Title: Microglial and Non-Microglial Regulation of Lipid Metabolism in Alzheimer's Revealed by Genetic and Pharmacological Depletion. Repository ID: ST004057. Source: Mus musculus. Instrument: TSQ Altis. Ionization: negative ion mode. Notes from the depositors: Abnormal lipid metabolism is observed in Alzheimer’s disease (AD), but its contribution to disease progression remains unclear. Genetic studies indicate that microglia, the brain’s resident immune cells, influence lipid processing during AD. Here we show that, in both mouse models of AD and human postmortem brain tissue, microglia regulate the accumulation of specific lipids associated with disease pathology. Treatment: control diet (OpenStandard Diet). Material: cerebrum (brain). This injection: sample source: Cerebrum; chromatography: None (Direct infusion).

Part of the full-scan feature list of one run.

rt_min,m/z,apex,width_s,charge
0.18,609.8,6.1e4,6,-
0.18,511.4,5.9e4,7,-
0.18,623.1,5.2e4,4,-
0.18,523.8,5.0e4,3,-
0.18,531.8,4.4e4,6,-
0.18,911.7,4.1e4,6,-
0.18,616.2,3.4e4,2,-
0.19,568.7,1.2e5,8,-
0.19,725.8,1.1e5,4,-
0.19,844.9,1.0e5,5,-
0.19,689.6,8.6e4,4,-
0.19,808.3,7.6e4,4,-
0.19,667.6,7.3e4,7,-
0.19,696.4,7.1e4,10,-
0.19,513.9,6.3e4,13,-
0.19,645.5,5.7e4,3,-
0.19,912.7,5.6e4,4,-
0.19,588.4,5.6e4,7,-
0.19,827.1,5.5e4,3,-
0.19,643.9,5.3e4,6,-
0.19,528.4,4.7e4,4,-
0.19,830.8,4.5e4,5,-
0.19,995.3,3.8e4,3,-
0.19,597.5,3.5e4,2,-
0.19,510.0,3.1e4,6,-
0.19,999.5,1.7e4,3,-
0.20,500.7,1.7e5,9,-
0.20,566.5,9.2e4,4,-
0.20,570.7,8.8e4,5,-
0.20,952.2,8.3e4,3,-
0.20,718.5,8.0e4,8,-
0.20,803.7,7.0e4,7,-
0.20,702.7,6.9e4,5,1
0.20,990.5,6.8e4,3,-
0.20,786.9,6.6e4,7,-
0.20,722.0,6.4e4,6,-
0.20,529.1,6.1e4,3,-
0.20,612.8,5.9e4,3,-
0.20,626.7,5.9e4,4,-
0.20,951.2,5.1e4,2,-
0.20,618.0,4.9e4,6,-
0.20,633.3,4.7e4,8,-
0.20,828.6,3.4e4,4,-
0.21,649.9,7.8e4,3,-
0.21,707.0,7.6e4,4,-
0.21,730.6,7.1e4,10,-
0.21,757.5,6.8e4,7,-
0.21,861.4,6.6e4,2,-
0.21,634.1,6.2e4,4,-
0.21,664.4,5.7e4,5,-
0.21,854.1,5.6e4,4,-
0.21,946.9,5.5e4,4,-
0.21,894.6,5.4e4,12,-
0.21,894.1,5.0e4,7,-
0.21,934.8,4.4e4,5,-
0.21,703.3,4.0e4,4,-
0.21,988.3,3.8e4,3,-
0.22,700.1,1.0e5,2,-
0.22,671.0,8.0e4,7,-
0.22,759.1,8.0e4,6,-
0.22,926.4,6.6e4,7,-
0.22,666.0,6.0e4,4,-
0.22,873.8,5.8e4,3,-
0.22,898.6,5.5e4,2,-
0.22,872.9,5.4e4,4,-
0.22,970.7,5.2e4,7,1
0.22,616.8,4.6e4,9,-
0.22,681.9,4.3e4,8,-
0.23,752.5,1.3e5,4,-
0.23,727.4,1.2e5,5,-
0.23,830.0,9.0e4,4,-
0.23,666.8,8.8e4,6,-
0.23,787.3,6.9e4,7,-
0.23,741.9,6.5e4,4,-
0.23,772.0,6.5e4,4,-
0.23,738.2,6.3e4,16,-
0.23,829.0,5.5e4,3,-
0.23,987.5,5.1e4,4,1
0.23,942.5,4.8e4,7,-
0.23,985.5,4.8e4,2,-
0.23,980.9,3.4e4,6,-
0.23,612.4,8.0e4,8,-
0.23,876.1,7.1e4,6,-
0.23,677.5,7.0e4,5,-
0.23,920.9,6.7e4,4,-
0.23,755.7,6.0e4,8,-
0.23,871.2,5.7e4,3,1
0.23,915.8,5.6e4,8,-
0.23,994.7,5.3e4,3,-
0.23,991.9,3.2e4,6,-
0.24,661.5,8.4e4,2,-
0.24,523.6,8.1e4,4,-
0.24,691.6,7.6e4,8,-
0.24,695.4,7.2e4,8,-
0.24,609.1,7.2e4,7,-
0.24,674.8,7.2e4,5,-
0.24,732.1,7.2e4,8,-
0.24,676.6,6.8e4,8,-
0.24,721.5,6.6e4,7,-
0.24,660.6,5.4e4,6,-
0.24,928.0,5.0e4,10,-
0.24,951.6,4.0e4,4,-
0.24,924.1,3.7e4,4,-
0.25,832.2,1.1e5,5,-
0.25,604.4,8.9e4,5,-
0.25,716.0,7.7e4,8,-
0.25,615.0,7.0e4,7,-
0.25,962.7,6.9e4,4,-
0.25,990.0,6.9e4,3,-
0.25,999.1,6.8e4,4,-
0.25,955.8,6.5e4,3,1
0.25,853.1,6.2e4,7,-
0.25,902.6,4.4e4,5,-
0.25,599.4,3.9e4,7,-
0.26,651.5,9.9e4,5,-
0.26,879.7,8.8e4,6,-
0.26,786.0,8.0e4,6,-
0.26,685.8,7.8e4,7,-
0.26,819.6,7.0e4,15,-
0.26,671.9,6.9e4,9,-
0.26,629.7,6.9e4,8,-
0.26,814.9,6.7e4,3,-
0.26,513.6,6.7e4,4,-
0.26,592.2,6.2e4,4,-
0.26,643.3,5.8e4,6,-
0.26,917.4,5.4e4,6,-
0.26,983.1,4.3e4,6,-
0.27,737.9,1.1e5,6,-
0.27,735.0,1.1e5,2,-
0.27,765.1,1.0e5,8,1
0.27,649.4,1.0e5,4,-
0.27,654.8,8.9e4,5,1
0.27,787.7,8.6e4,5,-
0.27,664.8,8.0e4,4,-
0.27,800.5,8.0e4,4,-
0.27,692.6,7.0e4,6,-
0.27,942.2,6.8e4,2,-
0.27,828.3,5.8e4,3,-
0.27,511.9,5.2e4,7,-
0.27,870.3,5.0e4,6,-
0.27,995.6,4.1e4,5,-
0.27,972.3,3.0e4,6,-
0.28,700.6,1.1e5,11,-
0.28,754.9,1.0e5,5,-
0.28,738.5,8.8e4,12,-
0.28,632.2,7.0e4,7,-
0.28,667.4,6.8e4,5,-
0.28,892.1,6.2e4,5,-
0.28,673.0,6.0e4,7,-
0.28,855.3,5.5e4,15,-
0.28,987.1,3.7e4,7,-
0.28,865.6,2.5e5,3,1
0.28,830.5,2.2e5,3,-
0.28,864.5,2.0e5,5,-
0.28,809.5,1.9e5,5,-
0.28,500.9,1.9e5,9,-
0.28,944.4,1.6e5,3,1
0.28,940.5,1.2e5,6,-
0.28,829.5,1.2e5,3,-
0.28,946.5,1.1e5,4,-
0.28,880.5,1.1e5,6,-
0.28,899.7,9.9e4,14,-
0.28,785.2,9.3e4,5,-
0.28,873.4,9.3e4,3,1
0.28,736.6,9.2e4,5,-
0.28,856.4,8.9e4,7,-
0.28,877.1,8.8e4,3,-
0.28,827.5,8.5e4,8,1
0.28,949.5,8.5e4,3,-
0.28,951.3,8.0e4,2,1
0.28,966.7,7.9e4,9,-
0.28,758.4,7.8e4,4,-
0.28,647.1,7.6e4,7,-
0.28,523.1,7.4e4,3,-
0.28,936.6,7.3e4,7,-
0.28,702.8,7.2e4,5,-
0.28,855.6,7.1e4,6,-
0.28,512.8,6.9e4,5,-
0.28,961.5,6.9e4,7,-
0.28,741.2,6.9e4,7,-
0.28,980.3,6.9e4,6,-
0.28,963.1,6.9e4,3,-
0.28,756.5,6.6e4,8,-
0.28,898.6,6.3e4,6,-
0.28,930.7,6.0e4,8,-
0.28,909.5,6.0e4,6,-
0.28,531.6,5.9e4,8,-
0.28,929.5,5.8e4,6,-
0.28,958.5,5.7e4,5,-
0.28,594.5,5.4e4,4,-
0.28,871.6,4.9e4,7,-
0.29,500.3,9.5e4,5,-
0.29,598.7,8.9e4,12,-
0.29,614.5,8.3e4,15,-
0.29,818.8,8.3e4,5,-
0.29,987.9,8.0e4,3,-
0.29,511.1,7.5e4,6,-
0.29,872.5,7.5e4,6,-
0.29,921.5,7.3e4,8,-
0.29,964.5,7.0e4,12,-
0.29,734.4,7.0e4,12,-
0.29,925.2,6.8e4,6,-
0.29,697.9,6.5e4,5,-
0.29,930.2,5.4e4,5,-
0.29,939.8,4.5e4,2,-
0.29,974.2,4.4e4,4,-
0.29,574.2,4.3e4,4,-
0.29,508.3,4.0e4,7,-
0.29,999.5,3.6e4,3,-
0.29,905.0,3.5e4,2,-
0.29,933.1,3.2e4,8,-
0.30,981.8,9.2e4,2,-
0.30,739.4,9.1e4,10,-
0.30,682.4,8.9e4,3,-
0.30,721.4,8.4e4,6,-
0.30,624.2,8.4e4,4,-
0.30,810.9,8.1e4,3,-
0.30,668.3,7.9e4,7,-
0.30,504.4,7.9e4,3,-
0.30,707.2,7.6e4,18,-
0.30,743.7,7.6e4,8,-
0.30,906.5,7.5e4,11,-
0.30,868.3,6.3e4,9,-
0.30,993.5,6.2e4,6,1
0.30,620.2,6.2e4,5,-
0.30,919.6,5.9e4,11,-
0.30,959.7,5.6e4,9,-
0.30,593.3,4.4e4,9,-
0.31,838.4,1.1e5,7,-
0.31,642.6,9.3e4,12,-
0.31,799.7,9.2e4,10,-
0.31,758.6,8.9e4,8,-
0.31,602.8,8.9e4,9,-
0.31,691.9,7.8e4,7,-
0.31,831.7,6.9e4,14,-
0.31,817.4,6.6e4,5,-
0.31,677.0,6.2e4,4,-
0.31,913.5,6.2e4,4,-
0.31,697.2,6.1e4,5,-
0.31,927.1,5.5e4,4,-
0.31,993.0,4.6e4,3,-
0.31,509.4,4.5e4,5,-
0.31,936.0,3.5e4,6,-
0.31,997.3,3.5e4,3,-
0.32,506.8,1.3e5,9,-
0.32,752.7,1.3e5,3,-
0.32,851.4,1.0e5,2,-
0.32,922.4,9.6e4,2,-
0.32,501.6,9.6e4,6,-
0.32,706.4,9.1e4,6,-
0.32,891.6,7.1e4,13,-
0.32,963.5,6.9e4,5,-
0.32,830.2,6.4e4,3,-
0.32,617.5,6.3e4,6,-
0.32,705.4,6.3e4,9,-
0.32,988.5,5.5e4,7,-
0.32,939.5,4.8e4,4,-
0.32,983.5,4.6e4,6,-
0.32,938.1,4.5e4,4,-
0.32,991.5,4.5e4,6,-
0.32,954.0,3.9e4,4,1
0.33,514.7,1.1e5,12,-
0.33,920.5,1.1e5,7,-
0.33,648.7,9.4e4,3,-
0.33,944.3,8.2e4,5,-
0.33,718.2,7.7e4,6,-
0.33,645.8,7.2e4,4,-
0.33,606.8,6.7e4,10,-
0.33,870.1,6.5e4,5,-
0.33,978.4,5.9e4,10,-
0.33,967.5,5.5e4,5,-
0.33,895.0,5.1e4,4,-
0.33,904.1,3.8e4,4,-
0.33,727.9,1.6e5,5,-
0.33,641.6,1.0e5,8,-
0.33,662.2,9.7e4,5,-
0.33,639.9,8.8e4,4,-
0.33,730.2,8.5e4,8,-
0.33,916.7,7.1e4,6,-
0.33,619.2,6.8e4,4,-
0.33,926.7,6.6e4,6,-
0.33,922.9,6.1e4,5,1
0.33,931.2,5.7e4,6,-
0.33,882.8,5.7e4,6,-
0.33,985.4,5.6e4,3,-
0.33,904.8,4.8e4,3,-
0.34,695.1,9.5e4,4,-
0.34,659.3,9.0e4,5,-
0.34,743.1,8.9e4,9,-
0.34,815.7,8.0e4,6,-
0.34,660.4,7.9e4,7,-
0.34,831.1,7.8e4,4,-
0.34,868.7,7.7e4,11,-
0.34,610.8,7.5e4,8,-
0.34,580.5,7.4e4,4,-
0.34,896.3,6.9e4,3,-
0.34,905.9,6.6e4,6,-
0.34,663.7,5.8e4,14,-
0.34,911.6,5.7e4,5,-
0.34,646.7,5.6e4,15,-
0.34,908.6,4.8e4,2,-
0.34,954.7,4.7e4,12,-
0.34,989.5,4.7e4,3,-
0.35,726.6,1.4e5,13,-
0.35,673.9,1.3e5,4,-
0.35,951.7,1.0e5,4,-
0.35,655.0,9.1e4,3,-
0.35,697.6,7.7e4,6,-
0.35,675.7,6.1e4,5,-
0.35,992.4,4.6e4,9,-
0.35,996.7,4.2e4,9,-
0.35,897.9,3.8e4,10,-
0.35,860.1,3.1e4,3,-
0.36,656.8,1.1e5,8,-
0.36,630.7,9.8e4,7,-
0.36,586.2,9.7e4,4,-
0.36,629.6,9.5e4,6,-
0.36,585.2,8.4e4,4,-
0.36,878.0,8.3e4,7,-
0.36,681.7,7.8e4,4,-
0.36,671.9,7.6e4,5,-
0.36,691.4,7.3e4,12,-
0.36,946.0,6.2e4,3,-
0.36,977.7,5.9e4,7,-
0.36,936.5,5.7e4,3,-
0.36,948.2,5.3e4,3,-
0.36,982.1,4.6e4,3,-
0.37,523.5,1.3e5,5,-
0.37,777.6,1.2e5,8,-
0.37,719.7,1.1e5,10,-
0.37,761.1,1.0e5,9,-
0.37,812.3,9.0e4,6,-
0.37,857.4,9.0e4,6,-
0.37,760.1,8.4e4,4,-
0.37,599.8,8.3e4,7,-
0.37,980.0,7.6e4,4,-
0.37,594.1,7.0e4,3,-
0.37,871.1,6.7e4,5,-
0.37,969.7,5.6e4,8,-
0.37,961.9,5.6e4,3,-
0.37,935.6,5.4e4,3,-
0.37,981.3,3.7e4,3,-
0.37,512.3,3.6e4,3,-
0.38,706.1,8.1e4,6,-
0.38,970.6,7.9e4,3,-
0.38,918.2,7.2e4,4,-
0.38,638.5,6.6e4,11,-
0.38,930.0,5.6e4,2,-
0.38,976.9,4.1e4,4,-
0.38,987.4,4.1e4,6,-
0.38,963.8,3.7e4,4,-
0.38,628.7,1.1e5,10,-
0.38,670.5,1.1e5,7,-
0.38,608.8,1.1e5,6,-
0.38,654.4,9.6e4,5,-
0.38,909.9,8.0e4,4,-
0.38,827.1,7.7e4,4,-
0.38,703.9,7.5e4,7,-
0.38,504.1,7.5e4,3,-
0.38,730.7,7.5e4,4,-
0.38,625.0,7.5e4,3,-
0.38,592.2,7.3e4,7,-
0.38,619.8,7.1e4,8,-
0.38,853.0,7.1e4,5,-
0.38,974.9,4.0e4,4,-
0.39,679.4,1.8e5,7,-
0.39,879.4,9.7e4,3,-
0.39,683.5,9.3e4,2,-
0.39,702.5,8.4e4,9,-
0.39,570.3,7.7e4,4,-
0.39,621.7,7.3e4,11,-
0.39,631.6,7.0e4,8,-
0.39,714.2,6.2e4,8,-
0.39,954.8,6.1e4,4,-
0.39,947.7,6.0e4,8,-
0.39,952.5,5.7e4,3,-
0.39,874.1,5.6e4,3,-
0.39,912.0,5.5e4,6,-
0.39,987.8,5.3e4,6,-
0.40,639.4,1.0e5,4,-
0.40,627.0,1.0e5,3,-
0.40,900.3,9.7e4,6,-
0.40,713.7,8.2e4,6,-
0.40,656.2,6.8e4,7,-
0.40,984.5,5.6e4,6,-
0.40,986.2,5.0e4,7,-
0.40,999.5,4.2e4,4,-
0.41,770.7,1.6e5,7,-
0.41,808.8,1.1e5,5,-
0.41,658.8,1.1e5,5,-
0.41,734.8,1.1e5,4,-
0.41,803.1,9.2e4,5,-
0.41,731.9,9.1e4,3,-
0.41,733.3,8.6e4,7,-
0.41,961.1,7.8e4,3,-
0.41,661.8,7.6e4,5,-
0.41,975.4,7.1e4,5,1
0.41,640.4,6.9e4,5,-
0.41,924.7,6.4e4,10,-
0.41,509.9,4.6e4,9,-
